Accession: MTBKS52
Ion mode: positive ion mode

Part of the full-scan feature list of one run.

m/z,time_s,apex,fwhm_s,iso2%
167.986,875,6.1e0,5,-
496.488,876,1.0e1,4,-
367.189,876,7.8e0,6,-
153.961,876,5.6e0,6,-
111.967,876,5.1e0,3,-
518.474,876,5.1e0,3,-
158.967,877,2.1e1,6,-
114.015,877,1.1e1,6,-
117.959,877,1.0e1,3,-
498.517,877,8.1e0,6,-
642.594,877,4.1e0,3,-
101.012,877,1.4e1,8,-
564.548,877,9.1e0,6,-
125.977,877,7.1e0,4,-
674.656,877,5.8e0,6,-
548.528,878,1.3e1,4,-
545.496,878,7.1e0,6,-
480.445,878,5.1e0,3,-
655.344,878,1.0e1,5,-
141.988,879,3.5e1,6,-
101.071,879,1.9e1,3,-
140.960,879,1.0e1,5,-
578.575,879,1.1e1,3,-
540.202,879,9.4e0,10,-
537.518,879,6.1e0,6,-
737.381,879,6.1e0,4,-
141.955,880,2.0e1,5,-
101.010,880,8.9e0,4,-
495.473,880,5.3e0,6,-
103.959,880,5.1e0,5,-
569.621,880,4.1e0,5,-
340.362,880,3.0e0,7,-
270.100,881,1.9e1,7,-
622.612,881,1.1e1,3,-
550.540,881,9.1e0,4,-
660.313,881,7.1e0,4,-
738.395,881,7.1e0,4,-
402.831,881,5.6e0,5,-
102.128,881,1.5e1,4,-
564.548,881,9.1e0,6,-
660.673,881,8.1e0,5,-
532.490,882,7.1e0,4,-
530.483,882,6.1e0,5,-
539.189,882,2.4e1,10,-
550.540,882,9.1e0,4,-
618.597,883,1.5e1,3,-
137.972,883,1.1e1,8,-
112.969,883,5.6e0,3,-
142.992,884,2.3e1,9,-
145.958,884,1.8e1,3,-
291.890,884,1.1e1,7,-
552.542,885,1.4e1,5,-
634.620,885,8.1e0,4,-
508.508,885,1.0e1,4,-
590.540,885,9.1e0,2,-
533.484,885,6.1e0,6,-
103.956,885,5.1e0,2,-
159.968,885,4.1e0,5,-
506.461,886,1.3e1,5,-
102.130,886,1.2e1,5,-
480.462,886,9.1e0,4,-
422.363,886,5.1e0,6,-
153.979,886,4.4e0,8,-
508.489,886,1.6e1,8,-
630.599,886,9.1e0,4,-
535.505,886,7.1e0,3,-
131.530,887,3.0e0,4,-
637.297,887,2.5e1,4,-
539.188,887,2.2e1,4,-
507.267,887,1.0e1,4,-
448.263,888,1.5e1,5,-
478.432,888,1.0e1,4,-
565.535,888,7.4e0,5,-
574.530,888,6.7e0,4,-
112.086,888,4.6e0,4,-
622.624,888,1.0e1,4,-
520.484,889,1.2e1,3,-
632.613,889,8.1e0,3,-
551.541,889,6.1e0,5,-
217.099,889,3.0e0,3,-
165.991,890,2.3e1,6,-
505.254,890,2.1e1,7,-
100.957,890,1.2e1,4,-
579.565,890,1.2e1,3,-
183.956,890,1.0e1,4,-
621.603,890,7.9e0,4,-
527.545,890,7.1e0,6,-
648.615,890,7.1e0,5,-
560.510,890,1.6e1,5,-
185.987,890,8.1e0,5,-
115.962,891,2.3e1,5,-
270.100,891,1.2e1,6,-
224.988,891,8.1e0,5,-
254.922,891,7.1e0,4,-
539.538,891,6.8e0,4,-
542.200,891,5.1e0,3,-
449.269,891,9.0e0,3,-
656.631,891,8.1e0,4,-
102.096,892,9.1e0,4,-
521.524,892,8.1e0,6,-
